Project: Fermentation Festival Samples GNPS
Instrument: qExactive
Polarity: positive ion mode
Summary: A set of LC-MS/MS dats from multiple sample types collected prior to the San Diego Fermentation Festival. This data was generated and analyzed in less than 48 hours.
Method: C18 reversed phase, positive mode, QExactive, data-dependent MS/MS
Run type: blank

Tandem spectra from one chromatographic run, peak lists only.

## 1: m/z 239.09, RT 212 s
1) 239.0888,1000
2) 105.0339,199
3) 192.9482,191
4) 215.9640,171
5) 200.9186,89
6) 163.0749,87
7) 180.8893,35

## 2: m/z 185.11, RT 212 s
1) 149.1325,1000
2) 107.0860,708
3) 114.9566,702
4) 117.9796,650
5) 121.1011,548
6) 167.1431,528
7) 143.9970,523
8) 132.9676,519
9) 167.1060,519
10) 115.9639,516
11) 143.9747,464
12) 113.9646,453
13) 102.9700,436
14) 111.0813,427
15) 177.2040,409

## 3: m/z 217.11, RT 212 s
1) 173.0807,1000
2) 155.0703,898
3) 193.9475,498
4) 111.0441,448
5) 129.0696,214
6) 129.0546,200
7) 153.1280,75
8) 101.0595,61
9) 206.9353,61

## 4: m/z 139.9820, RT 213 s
1) 116.9663,1000
2) 139.9820,782

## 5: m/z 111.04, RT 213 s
1) 101.0253,1000

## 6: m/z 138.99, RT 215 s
1) 115.9702,1000
2) 121.0285,212
3) 121.1014,93
4) 113.9641,56
5) 116.9722,33

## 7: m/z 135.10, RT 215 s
1) 107.0858,1000
2) 107.0495,248
3) 109.0650,56
4) 105.0701,54

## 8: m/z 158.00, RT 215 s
1) 125.0026,1000
2) 106.9922,822
3) 102.0916,86
4) 158.0030,49

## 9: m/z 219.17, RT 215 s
1) 219.1739,1000
2) 195.9430,164
3) 203.1426,111
4) 154.9418,50
5) 191.0594,27
6) 172.9534,26
7) 141.0001,22
8) 194.9436,19
9) 177.0910,17
10) 119.0854,16
11) 177.9331,14
12) 105.0702,14

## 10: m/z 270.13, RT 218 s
1) 252.1148,1000
2) 212.0834,788
3) 176.1434,520
4) 184.0524,177
5) 246.8819,56
6) 252.1411,40
7) 228.9140,38
8) 145.9192,30

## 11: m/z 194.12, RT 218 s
1) 194.1173,1000
2) 135.0439,375
3) 170.9729,253
4) 141.9702,145
5) 142.9782,75
6) 136.1120,48
7) 147.9571,21
8) 107.0495,19
9) 118.9546,18
10) 108.9613,17
11) 130.0171,12
12) 169.9738,12

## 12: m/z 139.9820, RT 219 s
1) 116.9663,1000
2) 139.9820,783

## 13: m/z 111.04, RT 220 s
1) 106.0043,1000

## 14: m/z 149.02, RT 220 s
1) 149.0232,1000
2) 121.0285,149
3) 105.0337,143
4) 131.0490,46
5) 121.0395,30
6) 115.9697,20
7) 130.9662,20
8) 111.0443,12
9) 121.1009,9
10) 107.0854,9
11) 138.9859,7
12) 131.0855,5

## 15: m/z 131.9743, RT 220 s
1) 122.0194,1000
2) 113.9639,275
3) 131.9741,85
4) 104.0091,35
5) 115.9644,31

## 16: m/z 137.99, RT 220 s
1) 114.9711,1000
2) 137.9868,726

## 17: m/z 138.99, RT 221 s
1) 115.9702,1000
2) 121.0286,245
3) 121.1013,160
4) 113.9640,69

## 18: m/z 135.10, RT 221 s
1) 107.0859,1000
2) 107.0493,179
3) 105.0703,53
4) 124.1135,47

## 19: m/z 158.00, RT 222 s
1) 125.0026,1000
2) 106.9922,794
3) 102.0917,107

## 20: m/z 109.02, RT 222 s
1) 109.1014,1000
2) 109.0652,416
3) 109.0762,317
4) 108.8651,47
5) 108.0435,45

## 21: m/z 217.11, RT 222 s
1) 155.0701,1000
2) 173.0806,749
3) 111.0441,563
4) 193.9467,409
5) 129.0703,99
6) 101.0601,77
7) 199.0954,75
8) 129.0549,71
9) 174.1620,49
10) 211.9821,44

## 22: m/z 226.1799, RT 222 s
1) 180.1745,1000
2) 226.1797,881
3) 163.1479,463
4) 107.0857,174
5) 121.1013,165
6) 181.1585,159
7) 198.1851,123
8) 173.1324,116
9) 124.1120,81
10) 138.1276,72
11) 111.0807,67
12) 114.0914,61
13) 110.0966,56
14) 208.1696,53
15) 128.1069,51
16) 125.0959,50
17) 100.0760,47
18) 109.1015,45
19) 135.1166,41

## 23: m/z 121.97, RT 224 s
1) 116.9663,1000

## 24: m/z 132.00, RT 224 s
1) 122.0194,1000
2) 113.9638,327
3) 115.9642,39
4) 104.0090,34

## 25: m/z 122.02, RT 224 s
1) 116.9663,1000
2) 122.0193,356

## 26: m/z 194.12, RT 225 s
1) 194.1173,1000
2) 135.0440,341
3) 170.9729,256
4) 141.9699,121
5) 142.9788,61
6) 136.1117,49
7) 156.9575,45
8) 107.0493,45
9) 108.9612,18
10) 118.9545,16
11) 147.9564,15
12) 152.9624,14

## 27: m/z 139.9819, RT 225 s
1) 116.9663,1000
2) 139.9820,750

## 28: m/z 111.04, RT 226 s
1) 111.0806,1000
2) 111.0444,560
3) 111.0917,229
4) 111.0555,73

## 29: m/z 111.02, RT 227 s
1) 111.0807,1000
2) 111.0444,541
3) 111.0922,276

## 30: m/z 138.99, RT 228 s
1) 115.9702,1000
2) 121.0285,257
3) 121.1011,74
